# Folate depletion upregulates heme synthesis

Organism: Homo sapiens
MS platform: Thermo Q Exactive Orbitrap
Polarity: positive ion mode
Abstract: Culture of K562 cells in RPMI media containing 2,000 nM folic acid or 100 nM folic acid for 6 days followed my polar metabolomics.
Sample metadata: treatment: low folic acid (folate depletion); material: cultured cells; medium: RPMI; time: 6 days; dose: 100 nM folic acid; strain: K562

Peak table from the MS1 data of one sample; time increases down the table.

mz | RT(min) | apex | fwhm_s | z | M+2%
133.061 | 10.83 | 2.1e5 | 28 | - | -
169.025 | 10.83 | 2.0e5 | 15 | - | -
390.145 | 10.83 | 1.8e5 | 15 | - | -
261.121 | 10.83 | 1.6e5 | 13 | - | -
232.082 | 10.83 | 1.6e5 | 98 | - | -
266.087 | 10.83 | 1.6e5 | 39 | - | -
342.043 | 10.83 | 1.6e5 | 13 | - | -
194.066 | 10.83 | 1.4e5 | 26 | - | -
389.132 | 10.83 | 1.3e5 | 9 | - | -
308.073 | 10.83 | 1.3e5 | 30 | - | -
306.075 | 10.83 | 1.3e5 | 30 | - | -
227.067 | 10.83 | 1.3e5 | 22 | - | -
313.030 | 10.83 | 1.2e5 | 9 | - | -
273.072 | 10.83 | 1.2e5 | 39 | - | -
233.059 | 10.83 | 1.2e5 | 24 | - | -
268.045 | 10.83 | 1.0e5 | 22 | - | -
340.088 | 10.83 | 1.0e5 | 11 | - | -
198.098 | 10.86 | 1.0e6 | 15 | - | -
330.093 | 10.86 | 9.3e5 | 13 | 1 | -
219.027 | 10.86 | 4.5e5 | 11 | - | -
391.102 | 10.86 | 4.4e5 | 9 | - | -
319.077 | 10.86 | 3.5e5 | 15 | - | -
399.081 | 10.86 | 3.2e5 | 9 | - | -
618.325 | 10.86 | 2.6e5 | 26 | - | -
247.048 | 10.86 | 2.6e5 | 17 | - | -
386.146 | 10.86 | 2.5e5 | 11 | - | -
274.056 | 10.86 | 2.5e5 | 28 | - | -
220.082 | 10.86 | 2.2e5 | 30 | - | -
706.512 | 10.86 | 2.2e5 | 22 | - | -
712.080 | 10.86 | 2.0e5 | 20 | - | -
380.112 | 10.86 | 1.9e5 | 11 | - | -
302.071 | 10.86 | 1.9e5 | 13 | - | -
255.061 | 10.86 | 1.6e5 | 17 | - | -
619.947 | 10.86 | 1.5e5 | 19 | - | -
725.927 | 10.86 | 1.5e5 | 11 | - | -
232.600 | 10.86 | 1.5e5 | 11 | - | -
258.061 | 10.86 | 1.5e5 | 35 | - | -
183.113 | 10.86 | 1.5e5 | 30 | - | -
150.055 | 10.86 | 1.4e5 | 13 | - | -
741.903 | 10.86 | 1.3e5 | 9 | - | -
346.125 | 10.86 | 1.2e5 | 17 | - | -
248.077 | 10.86 | 1.1e5 | 32 | - | -
304.162 | 10.86 | 1.1e5 | 11 | - | -
243.074 | 10.86 | 1.0e5 | 9 | - | -
348.070 | 10.90 | 1.0e6 | 17 | 1 | -
710.036 | 10.90 | 9.2e5 | 13 | 1 | 14
260.044 | 10.90 | 5.7e5 | 13 | - | -
205.082 | 10.90 | 3.7e5 | 15 | - | -
333.094 | 10.90 | 3.4e5 | 15 | - | -
219.018 | 10.90 | 3.1e5 | 13 | - | -
289.114 | 10.90 | 3.0e5 | 35 | - | -
627.950 | 10.90 | 2.9e5 | 17 | - | -
726.014 | 10.90 | 2.5e5 | 11 | - | -
230.043 | 10.90 | 2.3e5 | 13 | - | -
337.088 | 10.90 | 2.2e5 | 26 | - | -
617.698 | 10.90 | 1.8e5 | 30 | - | -
286.080 | 10.90 | 1.4e5 | 19 | - | -
307.077 | 10.90 | 1.4e5 | 24 | - | -
237.028 | 10.90 | 1.3e5 | 9 | - | -
294.082 | 10.90 | 1.2e5 | 15 | - | -
428.037 | 10.93 | 5.7e5 | 19 | - | -
423.118 | 10.93 | 3.7e5 | 13 | - | -
219.050 | 10.93 | 2.9e5 | 15 | - | -
410.123 | 10.93 | 2.1e5 | 15 | - | -
271.056 | 10.93 | 2.0e5 | 17 | - | -
231.061 | 10.93 | 1.6e5 | 22 | - | -
508.043 | 10.93 | 1.6e5 | 9 | - | -
300.035 | 10.93 | 1.5e5 | 11 | - | -
620.072 | 10.93 | 1.4e5 | 11 | - | -
256.045 | 10.93 | 1.3e5 | 19 | - | -
136.062 | 10.97 | 1.4e6 | 17 | 1 | -
571.000 | 10.97 | 7.3e5 | 13 | 1 | 21
214.091 | 10.97 | 6.0e5 | 152 | - | -
545.951 | 10.97 | 5.4e5 | 13 | - | -
359.085 | 10.97 | 4.2e5 | 13 | - | -
794.060 | 10.97 | 4.0e5 | 13 | - | -
97.991 | 10.97 | 3.7e5 | 109 | - | -
269.053 | 10.97 | 3.5e5 | 13 | - | -
251.042 | 10.97 | 2.3e5 | 13 | - | -
547.000 | 10.97 | 2.3e5 | 13 | - | -
257.112 | 10.97 | 2.2e5 | 13 | - | -
230.030 | 10.97 | 2.2e5 | 15 | - | -
318.082 | 10.97 | 1.9e5 | 15 | - | -
816.032 | 10.97 | 1.9e5 | 13 | - | -
153.066 | 10.97 | 1.8e5 | 15 | - | -
573.121 | 10.97 | 1.8e5 | 11 | - | -
419.037 | 10.97 | 1.5e5 | 13 | - | -
117.066 | 10.97 | 1.3e5 | 13 | - | -
171.077 | 10.97 | 1.3e5 | 19 | - | -
567.970 | 10.97 | 1.2e5 | 17 | - | -
397.165 | 10.97 | 1.1e5 | 26 | - | -
286.056 | 10.97 | 1.1e5 | 32 | - | -
203.184 | 10.97 | 1.1e5 | 415 | - | -
126.055 | 10.97 | 1.0e5 | 11 | - | -
551.954 | 10.97 | 1.0e5 | 13 | - | -
186.016 | 11.01 | 9.3e5 | 13 | - | -
171.040 | 11.01 | 6.7e5 | 15 | - | -
309.046 | 11.01 | 6.3e5 | 24 | - | -
132.066 | 11.01 | 4.5e5 | 30 | - | -
186.040 | 11.01 | 2.6e5 | 168 | - | -
97.029 | 11.01 | 2.4e5 | 19 | - | -
88.039 | 11.01 | 1.9e5 | 30 | - | -
344.085 | 11.01 | 1.7e5 | 11 | - | -
125.035 | 11.01 | 1.4e5 | 15 | - | -
172.116 | 11.01 | 1.2e5 | 96 | - | -
250.093 | 11.01 | 1.1e5 | 24 | - | -
502.083 | 11.01 | 1.1e5 | 26 | - | -
207.998 | 11.01 | 1.0e5 | 13 | - | -
584.089 | 11.04 | 1.2e6 | 15 | 1 | -
422.036 | 11.04 | 9.9e5 | 15 | 1 | -
260.197 | 11.04 | 3.6e5 | 19 | - | -
293.098 | 11.04 | 2.7e5 | 30 | - | -
567.062 | 11.04 | 1.5e5 | 11 | - | -
176.038 | 11.04 | 1.5e5 | 9 | - | -
643.926 | 11.04 | 1.2e5 | 15 | - | -
153.030 | 11.04 | 1.1e5 | 13 | - | -
426.091 | 11.04 | 1.1e5 | 11 | - | -
319.114 | 11.04 | 9.8e4 | 17 | - | -
481.124 | 11.08 | 8.5e5 | 17 | 1 | -
226.056 | 11.08 | 5.5e5 | 17 | - | -
827.756 | 11.08 | 4.0e5 | 41 | - | -
178.951 | 11.08 | 3.7e5 | 15 | - | -
303.048 | 11.08 | 3.2e5 | 24 | - | -
366.096 | 11.08 | 3.1e5 | 11 | - | -
201.051 | 11.08 | 2.2e5 | 15 | - | -
304.066 | 11.08 | 2.0e5 | 15 | - | -
753.971 | 11.08 | 1.6e5 | 15 | - | -
393.078 | 11.11 | 1.1e6 | 15 | 1 | -
621.068 | 11.11 | 8.8e5 | 28 | - | -
269.040 | 11.11 | 7.3e5 | 13 | - | -
421.109 | 11.11 | 4.8e5 | 15 | - | -
589.045 | 11.11 | 3.2e5 | 15 | - | -
195.977 | 11.11 | 3.1e5 | 15 | - | -
376.051 | 11.11 | 2.7e5 | 13 | - | -
358.041 | 11.11 | 2.5e5 | 15 | - | -
314.098 | 11.11 | 2.3e5 | 13 | - | -
246.985 | 11.11 | 2.1e5 | 15 | - | -
707.001 | 11.11 | 1.5e5 | 9 | - | -
78.897 | 11.11 | 1.5e5 | 24 | - | -
414.007 | 11.11 | 1.4e5 | 13 | - | -
78.881 | 11.11 | 1.2e5 | 30 | - | -
340.087 | 11.11 | 1.1e5 | 15 | - | -
426.992 | 11.11 | 1.1e5 | 13 | - | -
828.090 | 11.15 | 1.5e6 | 30 | 1 | -
709.649 | 11.15 | 1.3e6 | 28 | 1 | -
372.545 | 11.15 | 8.3e5 | 15 | 2 | -
744.083 | 11.15 | 6.7e5 | 15 | 1 | -
305.062 | 11.15 | 6.4e5 | 13 | - | -
301.067 | 11.15 | 4.5e5 | 15 | 1 | -
993.507 | 11.15 | 3.0e5 | 28 | - | -
398.033 | 11.15 | 2.2e5 | 13 | - | -
509.119 | 11.15 | 1.7e5 | 13 | - | -
207.061 | 11.15 | 1.6e5 | 11 | - | -
527.130 | 11.15 | 1.4e5 | 11 | - | -
618.199 | 11.15 | 1.2e5 | 9 | - | -
160.024 | 11.15 | 1.2e5 | 11 | - | -
205.155 | 11.15 | 1.0e5 | 15 | - | -
200.933 | 11.15 | 1.0e5 | 9 | - | -
78.865 | 11.15 | 9.8e4 | 13 | - | -
437.134 | 11.15 | 9.7e4 | 17 | - | -
831.587 | 11.15 | 9.5e4 | 22 | 2 | -
177.051 | 11.19 | 1.4e6 | 13 | - | -
710.508 | 11.19 | 9.9e5 | 30 | - | -
828.424 | 11.19 | 9.7e5 | 35 | - | -
828.758 | 11.19 | 3.7e5 | 33 | - | -
993.908 | 11.19 | 2.4e5 | 28 | - | -
622.071 | 11.19 | 2.0e5 | 26 | - | -
116.034 | 11.19 | 1.6e5 | 13 | - | -
993.106 | 11.19 | 1.4e5 | 15 | 1 | -
538.084 | 11.19 | 1.3e5 | 9 | - | -
172.061 | 11.19 | 1.2e5 | 15 | - | -
827.923 | 11.22 | 1.1e6 | 33 | 3 | -
621.820 | 11.22 | 7.5e5 | 33 | - | -
149.056 | 11.22 | 1.6e5 | 26 | - | -
221.999 | 11.22 | 1.1e5 | 13 | - | -
619.443 | 11.22 | 1.1e5 | 13 | - | -
319.161 | 11.22 | 1.1e5 | 13 | - | -
364.065 | 11.22 | 1.0e5 | 13 | - | -
343.054 | 11.26 | 9.1e5 | 15 | 1 | -
631.171 | 11.26 | 7.8e5 | 11 | 1 | -
110.035 | 11.26 | 7.1e5 | 9 | - | -
261.037 | 11.26 | 3.9e5 | 13 | - | -
621.946 | 11.26 | 3.8e5 | 28 | - | -
158.045 | 11.26 | 3.3e5 | 17 | - | -
993.707 | 11.26 | 3.1e5 | 24 | - | -
457.109 | 11.26 | 2.9e5 | 17 | - | -
623.068 | 11.26 | 2.3e5 | 22 | - | -
199.033 | 11.26 | 2.2e5 | 13 | - | -
993.306 | 11.26 | 2.2e5 | 33 | - | -
828.925 | 11.26 | 2.0e5 | 28 | - | -
713.076 | 11.26 | 1.7e5 | 30 | - | -
831.920 | 11.26 | 1.2e5 | 24 | - | -
623.944 | 11.26 | 9.8e4 | 22 | - | -
255.061 | 11.26 | 9.7e4 | 17 | - | -
679.205 | 11.30 | 7.8e5 | 11 | 1 | -
287.087 | 11.30 | 4.9e5 | 15 | - | -
375.090 | 11.30 | 4.7e5 | 15 | - | -
283.019 | 11.30 | 4.2e5 | 13 | - | -
127.039 | 11.30 | 4.2e5 | 13 | - | -
408.162 | 11.30 | 3.9e5 | 15 | - | -
225.016 | 11.30 | 3.2e5 | 11 | - | -
830.756 | 11.30 | 2.8e5 | 37 | - | -
712.792 | 11.30 | 2.8e5 | 26 | - | -
449.077 | 11.30 | 2.5e5 | 13 | - | -
269.077 | 11.30 | 2.2e5 | 13 | - | -
207.006 | 11.30 | 2.0e5 | 11 | - | -
299.051 | 11.30 | 1.9e5 | 15 | - | -
415.098 | 11.30 | 1.7e5 | 22 | - | -
316.077 | 11.30 | 1.6e5 | 11 | - | -
241.082 | 11.30 | 1.2e5 | 13 | - | -
278.064 | 11.30 | 1.1e5 | 11 | - | -
187.000 | 11.33 | 9.4e5 | 17 | - | -
140.995 | 11.33 | 4.6e5 | 17 | - | -
397.097 | 11.33 | 4.3e5 | 15 | - | -
330.093 | 11.33 | 3.9e5 | 17 | - | -
711.934 | 11.33 | 3.8e5 | 26 | 1 | -
712.650 | 11.33 | 3.5e5 | 35 | - | -
380.082 | 11.33 | 2.7e5 | 15 | - | -
208.982 | 11.33 | 2.6e5 | 17 | - | -
830.589 | 11.33 | 2.6e5 | 24 | 3 | -
128.046 | 11.33 | 1.9e5 | 15 | - | -
242.077 | 11.33 | 9.9e4 | 13 | - | -
334.077 | 11.33 | 9.7e4 | 20 | - | -
243.026 | 11.37 | 6.3e5 | 15 | - | -
623.193 | 11.37 | 4.9e5 | 37 | - | -
623.569 | 11.37 | 3.9e5 | 33 | - | -
406.062 | 11.37 | 3.0e5 | 17 | - | -
713.219 | 11.37 | 1.8e5 | 30 | - | -
252.992 | 11.37 | 1.5e5 | 35 | - | -
831.754 | 11.37 | 1.3e5 | 24 | - | -
830.422 | 11.37 | 1.1e5 | 13 | - | -
244.093 | 11.37 | 1.0e5 | 15 | - | -
169.134 | 11.37 | 1.0e5 | 455 | - | -
260.053 | 11.37 | 1.0e5 | 11 | - | -
321.093 | 11.37 | 9.5e4 | 26 | - | -
712.077 | 11.40 | 6.3e5 | 35 | - | -
623.444 | 11.40 | 5.6e5 | 31 | - | -
257.077 | 11.40 | 2.4e5 | 20 | - | -
746.099 | 11.40 | 2.3e5 | 15 | 1 | -
623.818 | 11.40 | 1.8e5 | 11 | - | -
404.026 | 11.40 | 1.7e5 | 15 | - | -
712.220 | 11.44 | 9.1e5 | 28 | - | -
712.363 | 11.44 | 7.1e5 | 31 | - | -
712.507 | 11.44 | 6.7e5 | 31 | - | -
157.025 | 11.44 | 5.9e5 | 13 | - | -
623.318 | 11.44 | 5.8e5 | 33 | - | -
121.003 | 11.44 | 2.0e5 | 11 | - | -
197.092 | 11.44 | 1.9e5 | 50 | - | -
313.064 | 11.44 | 1.5e5 | 11 | - | -
314.048 | 11.44 | 1.4e5 | 22 | - | -
139.014 | 11.44 | 1.3e5 | 9 | - | -
292.066 | 11.44 | 1.2e5 | 20 | - | -
410.094 | 11.44 | 1.2e5 | 13 | - | -
336.140 | 11.44 | 9.7e4 | 9 | - | -
484.277 | 11.48 | 4.5e5 | 17 | 1 | -
263.087 | 11.48 | 4.4e5 | 15 | - | -
623.694 | 11.48 | 2.7e5 | 24 | - | -
284.197 | 11.48 | 2.4e5 | 105 | - | -
271.056 | 11.48 | 1.4e5 | 15 | - | -
831.257 | 11.48 | 1.2e5 | 20 | - | -
163.133 | 11.48 | 1.0e5 | 231 | - | -
181.009 | 11.51 | 2.3e5 | 35 | - | -
262.139 | 11.51 | 1.9e5 | 11 | - | -
279.159 | 11.51 | 1.0e5 | 478 | - | -
323.069 | 11.55 | 2.1e5 | 15 | - | -
831.091 | 11.55 | 2.0e5 | 31 | - | -
278.098 | 11.55 | 1.6e5 | 20 | - | -
325.088 | 11.55 | 1.1e5 | 22 | - | -
645.132 | 11.55 | 1.1e5 | 15 | - | -
290.146 | 11.59 | 6.3e5 | 15 | 1 | -
175.144 | 11.59 | 1.5e5 | 17 | - | -
330.043 | 11.59 | 1.3e5 | 31 | - | -
206.114 | 11.59 | 1.1e5 | 37 | - | -
351.067 | 11.62 | 1.1e6 | 13 | 1 | -
340.081 | 11.62 | 7.3e5 | 13 | 1 | -
290.098 | 11.66 | 3.9e5 | 22 | - | -
329.060 | 11.66 | 1.3e5 | 15 | - | -
467.997 | 11.66 | 1.1e5 | 17 | - | -
349.088 | 11.66 | 9.9e4 | 26 | - | -
146.165 | 11.70 | 1.2e6 | 26 | 1 | -
330.073 | 11.70 | 1.2e5 | 37 | - | -
139.087 | 11.73 | 7.0e5 | 28 | 1 | -
238.038 | 11.73 | 4.1e5 | 15 | - | -
494.108 | 11.73 | 3.1e5 | 17 | 1 | -
129.139 | 11.73 | 2.2e5 | 24 | - | -
382.036 | 11.73 | 1.0e5 | 15 | - | -
203.151 | 11.77 | 6.2e5 | 17 | 1 | -
168.990 | 11.77 | 3.0e5 | 11 | - | -
150.979 | 11.77 | 1.9e5 | 11 | - | -
651.109 | 11.77 | 1.9e5 | 11 | - | -
72.081 | 11.77 | 1.3e5 | 31 | - | -
308.082 | 11.81 | 1.2e6 | 13 | 2 | -
277.103 | 11.81 | 6.8e5 | 13 | - | -
259.092 | 11.81 | 3.2e5 | 11 | - | -
484.117 | 11.81 | 3.0e5 | 13 | 1 | -
657.124 | 11.81 | 2.4e5 | 13 | - | -
231.044 | 11.81 | 2.1e5 | 15 | - | -
200.165 | 11.81 | 1.9e5 | 511 | - | -
590.091 | 11.81 | 1.8e5 | 13 | - | -
344.182 | 11.81 | 1.5e5 | 13 | - | -
326.057 | 11.81 | 1.1e5 | 11 | - | -
275.567 | 11.81 | 1.0e5 | 13 | - | -
187.127 | 11.81 | 1.0e5 | 526 | - | -
88.076 | 11.81 | 9.7e4 | 481 | - | -
180.087 | 11.84 | 6.6e5 | 55 | 1 | -
162.076 | 11.84 | 6.2e5 | 59 | - | -
285.072 | 11.84 | 6.1e5 | 13 | 1 | -
444.032 | 11.84 | 3.3e5 | 26 | - | -
219.098 | 11.84 | 2.0e5 | 31 | - | -
712.934 | 11.84 | 1.0e5 | 22 | - | -
540.040 | 11.84 | 9.7e4 | 9 | - | -
123.040 | 11.88 | 2.3e5 | 46 | - | -
144.066 | 11.88 | 1.7e5 | 114 | - | -
234.185 | 11.88 | 1.3e5 | 500 | - | -
545.137 | 11.88 | 1.1e5 | 17 | - | -
211.003 | 11.88 | 1.1e5 | 11 | - | -
214.099 | 11.88 | 1.0e5 | 115 | - | -
195.025 | 11.88 | 9.6e4 | 11 | - | -
263.087 | 11.91 | 1.4e6 | 13 | 1 | -
331.077 | 11.91 | 9.4e5 | 15 | 1 | -
245.077 | 11.91 | 8.3e5 | 13 | 1 | -
519.110 | 11.91 | 7.2e5 | 17 | 1 | -
249.072 | 11.91 | 5.7e5 | 13 | - | -
520.972 | 11.91 | 5.6e5 | 15 | 1 | 15
279.082 | 11.91 | 3.6e5 | 20 | - | -
172.024 | 11.91 | 3.5e5 | 31 | - | -
338.342 | 11.91 | 2.1e5 | 222 | 1 | -
171.040 | 11.91 | 1.7e5 | 13 | - | -
259.021 | 11.91 | 1.4e5 | 17 | - | -
536.950 | 11.91 | 1.3e5 | 17 | - | -
215.030 | 11.91 | 1.3e5 | 13 | - | -
528.927 | 11.91 | 1.2e5 | 17 | - | -
355.098 | 11.91 | 1.2e5 | 24 | - | -
320.061 | 11.95 | 3.1e5 | 22 | - | -
321.093 | 11.95 | 2.3e5 | 13 | - | -
547.142 | 11.95 | 1.6e5 | 13 | - | -
302.051 | 11.95 | 1.2e5 | 17 | - | -
383.130 | 11.95 | 1.1e5 | 11 | - | -
344.061 | 11.99 | 9.6e5 | 15 | 1 | -
277.199 | 11.99 | 5.2e5 | 537 | - | -
547.973 | 11.99 | 3.2e5 | 17 | 1 | 16
523.973 | 11.99 | 2.6e5 | 17 | - | -
563.950 | 11.99 | 2.2e5 | 17 | - | -
312.035 | 11.99 | 1.9e5 | 24 | - | -
97.029 | 11.99 | 1.8e5 | 13 | - | -
389.119 | 11.99 | 1.4e5 | 17 | - | -
139.018 | 11.99 | 1.2e5 | 136 | - | -
540.935 | 11.99 | 9.9e4 | 17 | - | -
97.028 | 11.99 | 9.8e4 | 15 | - | -
243.026 | 12.02 | 1.1e6 | 15 | 1 | -
172.133 | 12.02 | 3.2e5 | 528 | - | -
522.923 | 12.02 | 2.8e5 | 20 | - | -
524.956 | 12.02 | 2.0e5 | 17 | - | -
380.083 | 12.02 | 1.7e5 | 13 | - | -
277.180 | 12.02 | 1.2e5 | 260 | - | -
375.224 | 12.02 | 1.0e5 | 11 | - | -
261.072 | 12.02 | 1.0e5 | 13 | - | -
292.982 | 12.06 | 1.4e6 | 13 | 1 | -
152.092 | 12.06 | 1.1e6 | 39 | 1 | -
176.995 | 12.06 | 8.3e5 | 13 | - | -
269.029 | 12.06 | 6.9e5 | 20 | 1 | -
225.016 | 12.06 | 5.6e5 | 17 | - | -
127.039 | 12.06 | 4.7e5 | 15 | - | -
314.964 | 12.06 | 3.8e5 | 13 | - | -
228.196 | 12.06 | 3.8e5 | 406 | 1 | -
824.973 | 12.06 | 1.7e5 | 11 | - | -
188.116 | 12.06 | 1.7e5 | 11 | - | -
207.006 | 12.06 | 1.5e5 | 15 | - | -
240.142 | 12.06 | 1.4e5 | 170 | - | -
846.947 | 12.06 | 1.3e5 | 15 | - | -
421.109 | 12.06 | 1.2e5 | 17 | - | -
441.099 | 12.06 | 1.2e5 | 15 | - | -
109.029 | 12.06 | 1.1e5 | 17 | - | -
680.999 | 12.06 | 1.1e5 | 11 | - | -
292.066 | 12.06 | 1.1e5 | 46 | - | -
338.064 | 12.06 | 1.0e5 | 11 | - | -
308.044 | 12.10 | 1.6e5 | 20 | - | -
304.066 | 12.10 | 1.4e5 | 22 | - | -
632.979 | 12.10 | 9.6e4 | 11 | - | -
345.045 | 12.13 | 1.0e6 | 15 | 1 | -
362.072 | 12.13 | 9.4e5 | 15 | 1 | -
362.985 | 12.13 | 8.2e5 | 20 | 1 | -
210.061 | 12.13 | 3.8e5 | 13 | - | -
313.019 | 12.13 | 2.4e5 | 13 | - | -
193.035 | 12.13 | 1.2e5 | 11 | - | -
175.024 | 12.13 | 1.1e5 | 11 | - | -
702.982 | 12.13 | 1.0e5 | 11 | - | -
448.109 | 12.17 | 2.3e5 | 13 | - | -
256.030 | 12.17 | 1.5e5 | 15 | - | -
301.067 | 12.21 | 1.1e6 | 15 | 1 | -
367.027 | 12.21 | 3.6e5 | 11 | - | -
383.002 | 12.21 | 1.8e5 | 13 | - | -
230.990 | 12.21 | 1.1e5 | 15 | - | -
243.061 | 12.24 | 4.1e5 | 13 | - | -
266.967 | 12.24 | 3.9e5 | 50 | - | -
384.967 | 12.24 | 1.7e5 | 31 | - | -
273.072 | 12.28 | 4.9e5 | 15 | 1 | -
464.082 | 12.28 | 1.4e5 | 15 | - | -
211.108 | 12.28 | 1.2e5 | 48 | - | -
199.108 | 12.32 | 1.1e6 | 26 | 1 | -
